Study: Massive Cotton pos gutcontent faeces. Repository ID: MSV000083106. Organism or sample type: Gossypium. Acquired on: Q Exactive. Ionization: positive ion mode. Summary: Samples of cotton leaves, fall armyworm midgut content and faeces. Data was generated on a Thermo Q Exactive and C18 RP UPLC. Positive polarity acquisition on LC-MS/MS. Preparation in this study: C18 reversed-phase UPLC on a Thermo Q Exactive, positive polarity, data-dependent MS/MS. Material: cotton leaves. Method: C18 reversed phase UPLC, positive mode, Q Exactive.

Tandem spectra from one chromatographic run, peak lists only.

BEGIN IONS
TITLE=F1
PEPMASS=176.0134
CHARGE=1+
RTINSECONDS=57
78.998 10
97.008 12
106.992 84
111.969 4
125.003 100
158.003 54
176.014 23
END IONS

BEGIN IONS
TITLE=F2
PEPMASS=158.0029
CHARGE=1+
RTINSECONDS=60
70.942 7
78.998 10
88.953 4
95.974 7
97.008 21
106.992 67
111.969 56
125.003 100
129.979 13
139.963 9
158.003 5
END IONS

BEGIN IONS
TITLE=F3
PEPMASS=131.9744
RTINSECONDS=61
80.993 11
90.904 7
97.008 5
99.004 38
104.009 12
122.020 100
END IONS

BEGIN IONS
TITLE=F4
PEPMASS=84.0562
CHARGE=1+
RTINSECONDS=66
56.050 9
62.005 3
71.948 3
76.004 3
84.056 100
END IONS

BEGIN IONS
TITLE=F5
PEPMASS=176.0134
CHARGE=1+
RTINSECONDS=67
78.998 8
97.008 12
106.992 92
118.087 4
122.020 3
125.003 100
130.017 4
148.019 4
158.003 60
176.014 22
END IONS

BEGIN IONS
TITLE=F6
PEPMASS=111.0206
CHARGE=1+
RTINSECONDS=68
69.045 3
79.000 12
79.019 4
88.005 100
97.010 19
END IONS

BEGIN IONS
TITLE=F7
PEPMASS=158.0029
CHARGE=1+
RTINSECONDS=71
70.942 7
78.998 11
88.953 4
95.974 4
97.008 16
106.992 65
111.969 49
125.003 100
129.979 12
139.963 9
158.003 5
END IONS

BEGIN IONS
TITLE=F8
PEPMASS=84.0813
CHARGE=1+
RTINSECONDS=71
56.050 60
62.929 24
66.945 25
72.029 47
75.047 25
84.082 100
END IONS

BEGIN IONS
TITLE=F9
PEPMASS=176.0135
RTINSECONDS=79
78.998 5
97.008 8
106.992 82
122.020 4
125.003 100
158.003 53
176.014 21
END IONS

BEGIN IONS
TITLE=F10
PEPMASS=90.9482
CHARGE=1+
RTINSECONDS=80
56.966 100
70.013 10
72.938 6
73.047 3
79.019 20
END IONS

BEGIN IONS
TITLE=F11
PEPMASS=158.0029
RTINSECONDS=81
70.943 6
78.998 11
88.953 4
95.974 8
97.008 18
106.992 67
111.969 53
125.003 100
129.979 12
139.964 6
158.003 5
END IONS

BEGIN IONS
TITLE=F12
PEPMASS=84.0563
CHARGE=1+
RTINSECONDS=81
56.050 10
63.915 4
72.029 10
84.056 100
END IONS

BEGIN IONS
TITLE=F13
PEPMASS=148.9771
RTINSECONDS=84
84.960 100
93.070 33
121.029 93
122.005 26
END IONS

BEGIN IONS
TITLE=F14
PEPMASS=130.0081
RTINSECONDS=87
68.953 7
78.998 34
88.953 5
97.008 100
102.014 6
120.024 31
125.003 4
130.008 6
END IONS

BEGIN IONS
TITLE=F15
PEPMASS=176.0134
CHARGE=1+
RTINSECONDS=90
78.998 11
97.008 12
106.992 79
111.969 3
122.019 5
125.003 100
130.017 3
158.003 54
176.014 19
END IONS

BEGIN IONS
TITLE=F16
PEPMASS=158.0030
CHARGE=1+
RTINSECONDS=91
54.948 4
70.942 7
78.998 11
95.974 7
97.008 16
106.992 71
111.969 56
125.003 100
129.979 14
139.963 7
158.003 5
END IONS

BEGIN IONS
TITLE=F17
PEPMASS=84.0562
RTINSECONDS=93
50.056 4
56.050 6
63.074 4
72.028 9
84.056 100
END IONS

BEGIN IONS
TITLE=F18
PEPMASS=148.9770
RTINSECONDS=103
57.068 20
84.960 83
121.029 100
END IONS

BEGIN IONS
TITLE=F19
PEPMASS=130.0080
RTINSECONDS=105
68.953 5
78.998 33
88.953 7
97.008 100
102.014 5
102.022 4
120.024 30
125.003 4
130.008 9
END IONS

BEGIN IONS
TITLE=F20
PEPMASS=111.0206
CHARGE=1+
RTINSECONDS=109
70.013 4
79.000 16
79.019 6
88.005 100
97.010 16
END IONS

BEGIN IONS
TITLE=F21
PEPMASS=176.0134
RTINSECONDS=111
78.998 9
97.008 9
106.992 83
111.969 4
116.977 4
118.087 4
125.003 100
158.003 58
176.014 21
END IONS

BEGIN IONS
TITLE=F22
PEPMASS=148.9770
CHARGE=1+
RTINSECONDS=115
62.972 29
65.039 28
84.960 100
86.982 25
121.029 92
143.101 38
END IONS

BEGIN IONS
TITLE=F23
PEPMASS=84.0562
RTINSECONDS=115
56.050 8
57.996 4
72.028 8
84.056 100
END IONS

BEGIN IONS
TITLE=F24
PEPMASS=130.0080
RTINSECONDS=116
68.953 5
78.998 28
88.953 4
97.008 100
102.013 5
102.022 5
120.024 27
130.008 8
END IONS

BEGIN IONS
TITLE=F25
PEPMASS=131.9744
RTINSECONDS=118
60.987 3
80.993 11
90.904 12
97.008 4
99.004 39
104.009 10
122.020 100
END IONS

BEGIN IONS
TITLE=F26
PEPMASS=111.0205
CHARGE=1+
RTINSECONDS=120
56.965 3
79.000 11
79.018 8
88.005 100
97.010 17
END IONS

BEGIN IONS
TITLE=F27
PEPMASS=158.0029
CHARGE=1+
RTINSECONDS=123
70.942 7
78.998 10
88.953 4
95.974 6
97.008 18
106.992 68
111.969 50
125.003 100
129.979 11
139.963 7
158.003 4
END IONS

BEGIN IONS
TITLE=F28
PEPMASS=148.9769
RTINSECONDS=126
84.960 86
109.120 22
121.029 100
129.026 22
END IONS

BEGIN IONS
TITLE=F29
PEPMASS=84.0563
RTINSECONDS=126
55.989 4
56.050 7
72.029 12
84.056 100
END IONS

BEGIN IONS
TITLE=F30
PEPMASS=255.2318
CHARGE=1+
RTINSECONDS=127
55.935 6
169.933 8
183.912 17
195.912 7
201.923 5
203.938 3
213.923 100
231.933 26
236.939 16
255.232 7
END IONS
